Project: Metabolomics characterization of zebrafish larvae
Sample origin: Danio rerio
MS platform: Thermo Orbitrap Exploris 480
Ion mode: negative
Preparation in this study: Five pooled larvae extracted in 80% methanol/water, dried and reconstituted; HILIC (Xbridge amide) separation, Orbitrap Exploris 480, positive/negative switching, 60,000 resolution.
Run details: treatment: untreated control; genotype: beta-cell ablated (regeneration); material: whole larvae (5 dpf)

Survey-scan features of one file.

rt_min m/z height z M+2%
4.60 194.906 9.1e4 - -
4.60 232.924 6.7e4 - -
4.60 118.016 6.1e4 - -
4.61 819.529 7.9e4 - -
4.61 426.090 5.3e4 - -
4.62 862.560 8.0e4 - -
4.62 171.030 5.9e4 - -
4.63 216.015 2.6e5 - -
4.63 189.034 1.7e5 - -
4.63 112.972 5.4e4 - -
4.66 103.015 9.9e4 - -
4.66 138.987 7.2e4 - -
4.66 104.021 4.9e4 - -
4.67 303.003 3.0e5 - -
4.67 315.003 9.7e4 - -
4.67 82.961 7.1e4 - -
4.67 428.049 6.5e4 - -
4.67 300.987 5.7e4 - -
4.68 188.952 6.0e4 - -
4.69 760.492 7.0e4 - -
4.70 196.045 2.4e5 1 -
4.70 269.106 8.2e4 - -
4.70 237.055 7.5e4 - -
4.70 486.111 5.9e4 - -
4.70 405.104 5.1e4 - -
4.71 109.041 1.9e5 - -
4.71 282.252 7.8e4 - -
4.75 200.998 7.5e4 - -
4.75 83.014 6.2e4 - -
4.76 79.030 4.5e5 - -
4.76 140.986 3.4e5 - -
4.76 109.041 2.1e5 - -
4.76 71.014 1.3e5 - -
4.76 127.001 1.1e5 - -
4.76 145.014 1.0e5 - -
4.76 185.082 6.1e4 - -
4.76 481.748 4.8e4 - -
4.77 116.929 4.7e5 - -
4.77 254.015 3.0e5 1 -
4.77 111.009 2.9e5 - -
4.77 142.999 2.0e5 - -
4.77 295.067 1.2e5 - -
4.77 377.055 1.1e5 - -
4.77 237.025 8.8e4 - -
4.77 263.140 6.4e4 - -
4.77 219.015 6.0e4 - -
4.77 347.027 5.7e4 - -
4.77 287.036 5.5e4 - -
4.79 191.020 2.6e5 - -
4.79 845.544 2.3e5 1 -
4.79 234.026 1.8e5 - -
4.79 837.525 9.8e4 - -
4.80 150.067 3.5e5 - -
4.80 349.098 1.4e5 - -
4.85 116.929 4.5e5 - -
4.85 150.067 4.2e5 - -
4.85 149.064 1.3e5 - -
4.85 165.023 1.2e5 - -
4.85 141.017 5.2e4 - -
4.86 172.098 2.9e5 - -
4.86 133.060 1.4e5 - -
4.86 343.098 9.6e4 - -
4.86 189.004 7.8e4 - -
4.86 295.031 5.1e4 - -
4.87 79.030 3.8e5 - -
4.88 106.078 7.2e4 - -
4.92 481.247 6.0e4 - -
4.93 164.035 7.9e4 - -
4.93 219.058 6.4e4 - -
4.93 293.151 5.9e4 - -
4.96 116.929 4.7e5 - -
4.96 765.576 5.8e4 - -
4.97 117.028 1.5e5 - -
4.97 323.062 9.6e4 - -
4.97 354.048 9.6e4 - -
4.97 888.576 8.4e4 - -
4.99 161.017 6.5e4 - -
4.99 155.010 6.0e4 - -
4.99 202.091 5.4e4 - -
5.00 109.041 2.1e5 - -
5.00 278.089 1.7e5 - -
5.00 762.576 9.3e4 - -
5.00 87.045 5.0e4 - -
5.03 871.560 3.6e5 1 -
5.03 79.031 2.0e5 - -
5.03 889.580 6.3e4 - -
5.03 150.042 4.9e4 - -
5.04 171.066 4.6e5 1 -
5.04 786.508 3.0e5 1 -
5.04 874.560 2.4e5 1 -
5.04 257.206 7.1e4 - -
5.05 129.019 5.0e5 1 -
5.05 324.060 3.7e5 - -
5.05 291.099 5.8e4 - -
5.09 134.047 3.6e5 1 -
5.09 220.065 5.9e4 - -
5.12 228.062 6.3e4 - -
5.15 202.091 5.6e4 - -
5.16 143.039 8.7e4 - -
5.17 192.990 5.7e4 - -
5.17 200.019 4.9e4 - -
5.18 143.046 9.8e4 - -
5.18 227.104 9.4e4 - -
5.18 876.571 6.3e4 - -
5.18 833.544 6.2e4 - -
5.18 245.114 6.2e4 - -
5.19 171.008 2.0e5 - -
5.19 173.005 9.7e4 - -
5.19 222.044 5.5e4 - -
5.20 116.929 4.5e5 - -
5.20 302.057 6.0e4 - -
5.21 88.004 3.9e5 - -
5.21 293.052 8.3e4 - -
5.21 212.024 5.8e4 - -
5.24 107.054 1.2e5 - -
5.24 112.988 1.1e5 - -
5.25 181.072 3.0e5 - -
5.25 143.039 1.4e5 - -
5.26 99.009 3.1e5 - -
5.26 103.015 8.4e4 - -
5.26 173.040 7.1e4 - -
5.27 99.030 1.2e5 - -
5.27 202.091 7.2e4 - -
5.28 180.034 7.6e4 - -
5.28 314.209 6.9e4 - -
5.28 115.040 5.5e4 - -
5.29 230.065 7.4e4 - -
5.30 143.033 4.4e5 - -
5.30 89.024 3.6e5 - -
5.30 235.046 2.7e5 - -
5.30 143.039 1.3e5 - -
5.30 180.013 7.2e4 - -
5.32 116.929 5.3e5 - -
5.32 195.087 2.2e5 - -
5.32 182.075 2.1e5 - -
5.32 136.028 1.0e5 - -
5.32 204.022 8.2e4 - -
5.32 362.072 7.9e4 - -
5.32 352.043 6.2e4 - -
5.32 135.024 5.7e4 - -
5.32 452.105 5.5e4 - -
5.32 332.058 5.3e4 - -
5.32 92.025 4.9e4 - -
5.33 294.068 6.2e4 - -
5.35 178.072 5.4e5 - -
5.35 143.039 1.3e5 - -
5.35 115.040 6.4e4 - -
5.35 239.079 5.1e4 - -
5.37 171.043 2.2e5 - -
5.38 79.030 5.3e5 - -
5.38 279.039 4.1e5 - -
5.38 589.176 1.6e5 1 -
5.38 281.036 1.3e5 - -
5.38 143.039 1.1e5 - -
5.38 215.073 9.5e4 - -
5.38 357.080 7.7e4 - -
5.38 239.114 5.8e4 - -
5.38 110.989 5.5e4 - -
5.40 104.025 2.5e5 - -
5.40 73.030 2.0e5 - -
5.40 89.007 1.9e5 - -
5.40 261.128 1.4e5 - -
5.40 748.568 1.2e5 - -
5.40 330.061 1.1e5 - -
5.40 252.063 9.9e4 - -
5.40 363.075 5.2e4 - -
5.40 362.108 5.1e4 - -
5.41 745.569 1.4e5 - -
5.41 394.099 7.1e4 - -
5.41 113.989 6.2e4 - -
5.41 236.050 6.1e4 - -
5.41 347.110 5.9e4 - -
5.42 109.041 1.9e5 - -
5.42 290.063 1.8e5 - -
5.42 286.068 8.9e4 - -
5.42 236.059 7.4e4 - -
5.42 166.026 5.5e4 - -
5.42 158.046 5.4e4 - -
5.44 141.989 1.2e5 - -
5.44 290.071 8.6e4 - -
5.45 274.053 1.2e5 - -
5.45 529.155 9.1e4 - -
5.45 192.053 9.0e4 - -
5.45 234.048 5.5e4 - -
5.45 280.042 4.9e4 - -
5.46 254.087 4.7e5 - -
5.46 236.063 2.4e5 - -
5.46 825.547 2.1e5 1 22
5.46 761.581 1.0e5 - -
5.46 305.070 8.2e4 - -
5.46 292.060 7.5e4 - -
5.46 553.152 6.3e4 - -
5.47 137.987 1.1e5 - -
5.47 219.087 6.3e4 - -
5.47 216.053 6.3e4 - -
5.48 744.566 3.0e5 - -
5.48 201.057 1.7e5 - -
5.48 472.152 8.7e4 - -
5.48 244.985 7.5e4 - -
5.48 225.098 6.7e4 - -
5.52 116.929 4.4e5 - -
5.52 88.004 3.9e5 - -
5.52 307.067 1.1e5 - -
5.52 410.095 6.2e4 - -
5.52 202.091 6.1e4 - -
5.55 300.092 8.0e4 - -
5.56 333.094 1.7e5 - -
5.56 289.068 1.4e5 - -
5.56 747.565 1.3e5 - -
5.56 286.127 1.1e5 - -
5.56 263.041 6.4e4 - -
5.56 297.092 6.3e4 - -
5.56 115.021 6.1e4 - -
5.58 238.085 3.3e5 - -
5.58 236.091 2.9e5 - -
5.58 172.958 1.8e5 - -
5.58 235.060 1.6e5 - -
5.58 253.083 9.9e4 - -
5.58 87.009 9.5e4 - -
5.58 297.059 9.3e4 - -
5.58 344.118 9.2e4 - -
5.58 469.134 7.7e4 - -
5.59 88.004 3.9e5 - -
5.59 91.031 1.2e5 - -
5.59 103.015 9.0e4 - -
5.59 313.239 6.4e4 - -
5.59 475.170 6.2e4 - -
5.60 191.045 5.3e4 - -
5.60 236.175 5.0e4 - -
5.61 822.548 4.0e5 - -
5.61 297.244 7.4e4 - -
5.61 334.056 5.5e4 - -
5.62 79.030 4.7e5 1 -
5.62 88.004 3.9e5 - -
5.62 471.149 3.2e5 - -
5.62 326.111 2.1e5 1 -
5.62 348.092 1.5e5 - -
5.62 495.147 1.1e5 - -
5.62 300.193 1.1e5 - -
5.62 194.906 8.3e4 - -
5.62 422.114 7.2e4 - -
5.62 318.082 6.3e4 - -
5.63 399.128 4.9e5 1 -
5.63 824.544 3.5e5 - -
5.63 272.056 3.4e5 1 -
5.63 120.032 2.7e5 - -
5.63 304.067 2.3e5 - -
5.63 281.051 1.7e5 - -
5.63 838.560 1.6e5 1 -
5.63 299.075 1.3e5 - -
5.63 294.038 1.2e5 - -
5.63 186.046 9.6e4 - -
5.63 457.134 7.0e4 - -
5.63 171.103 6.6e4 - -
5.63 238.065 5.5e4 - -
5.63 421.110 4.8e4 - -
5.64 187.042 3.0e5 - -
5.64 157.012 6.4e4 - -
5.64 227.059 6.1e4 - -
5.64 218.068 6.0e4 - -
5.64 202.091 5.8e4 - -
5.65 235.109 5.1e4 - -
5.68 172.044 1.3e5 - -
5.68 270.040 6.6e4 - -
5.69 116.929 4.1e5 - -
5.69 264.074 1.5e5 - -
5.69 163.039 1.2e5 - -
5.69 410.134 8.2e4 - -
5.69 342.050 8.1e4 - -
5.70 164.058 2.1e5 - -
5.70 736.492 1.3e5 - -
5.72 420.099 5.6e4 - -
5.73 88.004 3.9e5 - -
5.73 423.138 9.2e4 - -
5.73 252.074 8.3e4 - -
5.73 89.028 8.0e4 - -
5.74 823.555 1.7e5 - -
5.74 256.095 1.6e5 - -
5.74 865.578 1.5e5 - -
5.74 190.052 1.3e5 - -
5.74 293.151 9.4e4 - -
5.74 868.571 8.0e4 - -
5.74 797.545 8.0e4 1 -
5.74 253.050 7.8e4 - -
5.74 172.050 6.3e4 - -
5.74 737.496 6.0e4 1 -
5.76 388.112 8.2e4 - -
5.76 325.092 5.5e4 - -
5.76 800.546 5.2e4 - -
5.77 397.116 1.2e5 - -
5.78 236.099 7.6e4 - -
5.80 241.108 8.0e4 - -
5.81 116.929 4.4e5 - -
5.81 159.028 4.2e5 - -
5.81 104.025 3.0e5 1 -
5.81 95.025 2.9e5 - -
5.81 159.034 1.2e5 - -
5.82 230.030 5.6e4 - -
5.82 269.212 4.9e4 - -
5.84 152.023 4.9e4 - -
5.85 96.020 6.5e4 - -
5.86 208.077 9.2e4 - -
5.86 198.019 9.0e4 - -
5.86 746.580 6.4e4 - -
5.86 186.047 6.0e4 - -
5.88 102.010 1.8e5 - -
5.88 265.100 8.1e4 - -
5.88 303.130 7.7e4 - -
5.89 140.010 6.3e4 - -
5.90 188.101 3.7e5 1 -
5.90 90.028 2.3e5 - -
5.91 177.041 5.7e4 - -
5.93 95.025 2.7e5 - -
5.94 104.025 2.6e5 - -
5.94 233.097 5.8e4 - -
5.96 114.031 1.0e5 - -
5.96 782.582 8.5e4 1 -
5.96 287.036 7.1e4 - -
5.96 158.034 5.5e4 - -
5.96 295.228 5.5e4 - -
5.97 236.043 2.6e5 1 -
5.97 785.583 5.0e4 1 -
5.98 97.004 7.1e4 - -
5.99 248.060 9.6e4 - -
5.99 747.520 5.7e4 - -
6.01 848.564 4.9e5 - -
6.01 873.576 1.2e5 - -
6.01 193.013 5.8e4 - -
6.01 799.559 5.4e4 - -
6.03 840.530 6.6e4 - -
6.04 88.004 4.4e5 - -
6.04 265.075 2.5e5 1 -
6.04 746.513 8.8e4 - -
6.04 225.024 7.9e4 - -
6.04 720.497 5.4e4 - -
6.06 849.567 1.5e5 - -
6.07 222.100 1.3e5 - -
6.07 214.996 9.9e4 - -
6.07 788.522 8.1e4 - -
6.08 852.566 1.2e5 - -
6.08 202.066 6.9e4 - -
6.10 182.997 1.1e5 - -
6.11 764.514 8.4e4 - -
6.11 91.004 8.2e4 - -
6.11 171.027 6.5e4 - -
6.12 255.009 8.5e4 - -
6.13 88.004 4.7e5 - -
6.13 238.996 4.2e5 1 29
6.13 251.059 3.7e5 1 -
6.13 274.112 2.1e5 1 -
6.13 141.020 7.3e4 - -
6.13 280.031 6.3e4 - -
6.13 125.024 5.6e4 - -
6.13 273.020 5.3e4 - -
6.13 266.015 5.1e4 - -
6.13 241.030 5.1e4 - -
6.14 139.985 2.7e5 - -
6.14 253.012 2.6e5 - -
6.14 864.576 2.4e5 - -
6.14 271.023 1.5e5 - -
6.14 223.002 1.0e5 - -
6.14 221.039 9.3e4 - -
6.14 741.902 8.0e4 2 -
6.14 876.576 7.5e4 - -
6.14 232.925 6.0e4 - -
6.14 866.584 5.6e4 - -
6.14 789.526 5.5e4 - -
6.14 255.089 5.4e4 - -
6.14 231.088 5.2e4 - -
6.15 99.009 2.5e5 - -
6.15 292.086 6.5e4 - -
6.16 112.986 3.4e5 - -
6.16 158.082 2.3e5 - -
6.16 109.986 1.4e5 - -
6.16 210.044 1.1e5 - -
6.16 237.044 9.4e4 - -
6.16 100.934 8.7e4 - -
6.16 180.067 5.2e4 - -
6.18 296.100 3.5e5 1 -
6.18 168.060 3.1e5 - -
6.18 246.992 1.8e5 - -
6.18 242.187 1.8e5 - -
6.18 176.039 1.7e5 - -
6.18 539.250 1.7e5 1 -
6.18 201.088 1.6e5 - -
6.18 254.991 1.3e5 - -
6.18 209.104 8.2e4 - -
6.18 316.121 8.1e4 - -
6.18 445.136 6.3e4 - -
6.18 241.999 6.0e4 - -
6.18 217.108 5.9e4 - -
6.18 132.868 5.7e4 - -
6.18 231.124 5.5e4 - -
6.18 143.035 5.5e4 - -
6.19 264.107 5.2e5 - -
6.19 205.035 3.9e5 1 -
6.19 326.074 3.9e5 - -
6.19 226.124 3.5e5 - -
6.19 457.269 2.8e5 - -
6.19 537.234 2.6e5 1 -
